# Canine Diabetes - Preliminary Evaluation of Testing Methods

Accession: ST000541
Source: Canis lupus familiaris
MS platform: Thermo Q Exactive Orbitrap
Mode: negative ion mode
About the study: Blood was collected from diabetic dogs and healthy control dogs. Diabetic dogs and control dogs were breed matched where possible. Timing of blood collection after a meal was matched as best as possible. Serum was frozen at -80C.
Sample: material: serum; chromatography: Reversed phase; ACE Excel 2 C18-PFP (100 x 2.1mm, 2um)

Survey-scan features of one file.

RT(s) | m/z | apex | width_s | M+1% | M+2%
42 | 149.0455 | 1.6e6 | 1 | - | -
42 | 207.0510 | 9.0e5 | 1 | - | -
42 | 179.0561 | 6.8e7 | 1 | 6 | 1
42 | 225.0615 | 3.4e7 | 1 | 8 | -
42 | 154.0622 | 1.8e7 | 1 | 6 | -
42 | 89.0240 | 1.3e7 | 1 | - | -
42 | 161.0455 | 1.2e7 | 1 | - | -
42 | 119.0350 | 8.2e6 | 1 | - | -
42 | 143.0350 | 7.1e6 | 1 | 7 | -
42 | 101.0242 | 6.2e6 | 1 | - | -
42 | 118.0510 | 6.2e6 | 1 | - | -
42 | 71.0132 | 2.9e6 | 1 | - | -
42 | 131.0350 | 2.6e6 | 1 | - | -
42 | 104.0351 | 2.4e6 | 1 | - | -
42 | 78.9183 | 1.9e6 | 1 | - | -
42 | 284.0983 | 8.0e5 | 1 | - | -
43 | 80.9162 | 4.4e6 | 1 | - | -
43 | 444.6737 | 2.3e6 | 1 | - | -
43 | 442.6766 | 2.1e6 | 1 | - | -
43 | 560.5909 | 2.1e6 | 3 | - | -
43 | 502.6324 | 2.1e6 | 1 | - | -
43 | 500.6357 | 1.8e6 | 1 | 11 | -
43 | 562.5880 | 1.6e6 | 3 | - | -
43 | 446.6707 | 1.5e6 | 1 | - | -
43 | 558.5940 | 1.5e6 | 3 | - | -
43 | 504.6294 | 1.4e6 | 1 | - | -
43 | 794.4222 | 1.0e6 | 3 | - | -
43 | 564.5842 | 9.2e5 | 3 | - | -
43 | 620.5472 | 8.4e5 | 1 | - | -
43 | 440.6793 | 8.2e5 | 1 | - | -
43 | 796.4199 | 7.6e5 | 3 | - | -
43 | 618.5499 | 7.5e5 | 1 | 59 | -
43 | 676.5088 | 7.3e5 | 1 | - | -
43 | 792.4259 | 7.2e5 | 3 | - | -
43 | 506.6249 | 6.9e5 | 1 | - | -
43 | 326.7594 | 5.9e6 | 3 | - | -
43 | 154.8807 | 5.3e6 | 3 | - | -
43 | 328.7565 | 4.1e6 | 3 | - | -
43 | 324.7623 | 2.9e6 | 3 | - | -
43 | 384.7181 | 2.9e6 | 1 | - | -
43 | 386.7151 | 2.7e6 | 1 | - | -
43 | 330.7535 | 1.9e6 | 3 | - | -
43 | 136.8775 | 1.6e6 | 2 | - | -
43 | 388.7123 | 1.4e6 | 1 | - | -
43 | 110.8990 | 1.3e6 | 4 | - | -
43 | 382.7209 | 1.3e6 | 1 | - | -
43 | 212.0207 | 9.4e5 | 1 | - | -
43 | 226.8159 | 7.4e5 | 3 | - | -
43 | 152.8837 | 1.7e7 | 3 | - | -
43 | 150.8866 | 1.6e7 | 3 | - | -
43 | 210.8424 | 9.9e6 | 3 | - | -
43 | 208.8454 | 7.5e6 | 3 | - | -
43 | 138.8753 | 1.8e6 | 2 | - | -
43 | 131.0462 | 1.2e6 | 2 | - | -
43 | 148.0616 | 9.7e5 | 1 | - | -
43 | 214.6994 | 9.3e5 | 2 | - | -
43 | 494.8111 | 8.1e5 | 1 | - | -
43 | 496.8071 | 6.7e5 | 1 | - | -
43 | 213.0176 | 1.8e7 | 3 | - | -
43 | 203.0207 | 6.5e6 | 1 | 5 | 32
43 | 325.1253 | 2.8e6 | 2 | 19 | -
43 | 146.0651 | 2.5e6 | 3 | - | -
43 | 320.9343 | 1.9e6 | 1 | - | -
43 | 318.9371 | 1.9e6 | 1 | - | -
43 | 229.0123 | 1.2e6 | 2 | - | -
43 | 378.8929 | 1.1e6 | 1 | - | -
43 | 436.8525 | 1.1e6 | 1 | - | -
43 | 127.0514 | 9.6e5 | 2 | - | -
43 | 376.8965 | 8.5e5 | 1 | - | -
43 | 168.8574 | 8.0e5 | 2 | - | -
43 | 434.8547 | 7.9e5 | 1 | - | -
43 | 166.8602 | 7.6e5 | 2 | - | -
43 | 157.0141 | 7.3e5 | 3 | - | -
43 | 338.9636 | 7.0e5 | 1 | - | -
43 | 156.8778 | 6.9e5 | 3 | - | -
43 | 175.0248 | 4.6e6 | 3 | - | -
43 | 262.9754 | 2.6e6 | 1 | - | -
43 | 209.0814 | 2.3e6 | 1 | - | -
43 | 181.9658 | 2.3e6 | 1 | - | -
43 | 117.0193 | 1.9e6 | 3 | - | -
43 | 181.0383 | 1.8e6 | 3 | - | -
43 | 281.0043 | 1.8e6 | 3 | - | -
43 | 173.1045 | 1.8e6 | 2 | - | -
43 | 231.0267 | 1.5e6 | 3 | - | -
43 | 115.0036 | 1.2e6 | 3 | - | -
43 | 173.0094 | 1.1e6 | 3 | - | -
43 | 215.3682 | 8.5e5 | 1 | - | -
43 | 183.0356 | 8.1e5 | 2 | - | -
43 | 183.9635 | 7.8e5 | 1 | - | -
44 | 124.0074 | 6.1e6 | 2 | - | -
44 | 78.9182 | 4.5e6 | 1 | - | -
44 | 108.9018 | 1.8e6 | 4 | - | -
44 | 176.0330 | 1.3e6 | 4 | - | -
44 | 215.3615 | 1.1e6 | 3 | - | -
44 | 189.0038 | 9.8e5 | 2 | - | -
44 | 216.9434 | 9.6e5 | 2 | - | -
44 | 215.0328 | 1.3e9 | 3 | 7 | 32
44 | 145.0618 | 4.6e7 | 2 | - | -
44 | 87.0082 | 1.6e6 | 4 | - | -
44 | 285.0542 | 8.7e5 | 1 | - | -
44 | 341.0161 | 8.6e5 | 1 | - | -
44 | 283.0577 | 2.7e6 | 1 | - | -
44 | 71.0130 | 9.2e5 | 3 | - | -
44 | 225.0990 | 1.6e7 | 2 | 10 | -
44 | 159.0298 | 4.4e6 | 3 | 4 | -
44 | 155.0116 | 1.6e6 | 3 | - | -
44 | 367.1049 | 3.1e7 | 2 | 14 | 4
44 | 177.0405 | 8.5e6 | 3 | - | -
44 | 366.1086 | 7.9e6 | 2 | - | -
44 | 221.0298 | 5.2e6 | 3 | - | -
44 | 178.0485 | 4.0e6 | 3 | - | -
44 | 196.0547 | 1.3e6 | 3 | - | -
44 | 161.0091 | 1.1e6 | 3 | - | -
44 | 147.0298 | 9.5e5 | 3 | - | -
44 | 217.1121 | 9.4e5 | 2 | - | -
44 | 393.0808 | 7.5e5 | 2 | - | -
44 | 223.0455 | 4.9e7 | 3 | - | -
44 | 193.0353 | 7.1e6 | 4 | - | -
44 | 197.0223 | 6.9e6 | 3 | 7 | 31
44 | 241.0294 | 1.8e6 | 2 | - | -
44 | 214.0213 | 1.2e6 | 3 | - | -
44 | 237.0250 | 1.1e6 | 1 | - | -
44 | 207.0150 | 1.0e6 | 2 | - | -
44 | 130.9987 | 7.5e5 | 2 | - | -
44 | 243.0251 | 7.1e5 | 2 | - | -
44 | 219.0144 | 6.8e5 | 3 | - | -
44 | 157.0086 | 6.8e5 | 3 | - | -
45 | 82.9714 | 6.4e6 | 4 | - | -
45 | 103.0034 | 1.5e6 | 4 | - | -
45 | 195.0510 | 1.7e7 | 3 | - | -
45 | 411.0950 | 2.4e6 | 2 | - | -
45 | 383.0998 | 2.0e6 | 3 | 15 | -
45 | 258.9820 | 3.4e7 | 3 | 8 | 103
45 | 80.9743 | 1.5e7 | 4 | - | -
45 | 124.9914 | 1.3e7 | 3 | 3 | -
45 | 122.9758 | 9.2e5 | 3 | - | -
45 | 80.9162 | 9.0e6 | 2 | - | -
45 | 78.9182 | 8.7e6 | 3 | - | -
45 | 224.0489 | 4.1e6 | 3 | - | -
45 | 195.9924 | 1.5e6 | 3 | - | -
45 | 267.0354 | 1.1e6 | 2 | - | -
45 | 239.0414 | 1.1e6 | 2 | - | -
45 | 167.9973 | 8.2e5 | 3 | - | -
45 | 183.0069 | 8.2e5 | 3 | - | -
45 | 251.0407 | 7.1e5 | 2 | - | -
46 | 295.0475 | 1.7e6 | 2 | - | -
46 | 292.0720 | 1.7e6 | 2 | - | -
46 | 353.0898 | 1.5e6 | 2 | 12 | -
46 | 91.0033 | 1.8e6 | 1 | - | -
46 | 132.9951 | 1.6e6 | 2 | - | -
46 | 277.0368 | 5.9e6 | 2 | 11 | -
46 | 276.0405 | 1.6e6 | 2 | - | -
46 | 154.8985 | 7.7e5 | 3 | - | -
46 | 165.0404 | 6.6e6 | 4 | 7 | -
46 | 146.0459 | 5.0e6 | 2 | 6 | -
46 | 239.1148 | 3.8e6 | 2 | 11 | -
46 | 344.1019 | 1.6e6 | 2 | 17 | -
46 | 257.0540 | 8.4e5 | 3 | - | -
46 | 323.0788 | 8.8e6 | 2 | 12 | 3
46 | 163.0249 | 4.3e6 | 4 | 6 | -
46 | 322.0824 | 2.6e6 | 2 | - | -
46 | 269.0511 | 2.2e6 | 3 | 10 | -
46 | 254.0143 | 1.7e6 | 2 | - | -
46 | 290.0058 | 9.1e5 | 2 | - | -
46 | 164.0387 | 9.8e6 | 2 | - | -
46 | 200.0154 | 1.5e6 | 2 | 8 | 37
46 | 189.0213 | 1.4e6 | 2 | 8 | -
46 | 185.0219 | 7.2e5 | 3 | - | -
47 | 174.0883 | 6.3e7 | 2 | 7 | 1
47 | 210.0652 | 1.4e7 | 2 | 7 | 35
47 | 199.9692 | 3.7e6 | 4 | - | -
47 | 279.0527 | 2.2e6 | 2 | 9 | -
47 | 256.0125 | 1.7e6 | 2 | - | -
47 | 233.0108 | 8.8e5 | 2 | - | -
47 | 179.0198 | 8.5e5 | 3 | - | -
47 | 131.0826 | 8.3e6 | 2 | 5 | -
47 | 377.0853 | 1.0e6 | 2 | 15 | -
47 | 349.1839 | 9.2e5 | 2 | 17 | -
47 | 232.0468 | 6.3e6 | 2 | 6 | 32
47 | 126.9051 | 2.2e6 | 2 | - | -
47 | 315.0930 | 8.4e5 | 2 | 12 | -
47 | 196.0286 | 7.4e5 | 4 | - | -
47 | 135.0299 | 5.8e7 | 3 | 4 | 1
47 | 197.8079 | 4.5e6 | 2 | 3 | 46
47 | 195.8109 | 3.4e6 | 2 | - | -
47 | 160.8420 | 1.8e6 | 3 | - | -
47 | 75.0081 | 8.1e5 | 2 | - | -
47 | 162.8391 | 1.7e6 | 3 | - | -
47 | 264.0834 | 1.0e6 | 2 | 9 | -
48 | 146.9467 | 1.6e6 | 5 | - | -
48 | 308.0987 | 1.0e6 | 3 | 13 | 34
48 | 193.0132 | 1.1e7 | 2 | 5 | 33
48 | 157.0366 | 6.8e7 | 2 | 5 | 1
48 | 152.0484 | 7.1e6 | 2 | 6 | 35
48 | 158.0336 | 1.0e6 | 2 | - | -
48 | 247.0315 | 1.0e6 | 2 | - | -
48 | 114.0308 | 1.3e6 | 2 | 5 | 5
49 | 129.0195 | 3.0e6 | 4 | - | -
49 | 206.0669 | 1.2e6 | 3 | 7 | -
49 | 162.0771 | 2.3e6 | 2 | 7 | -
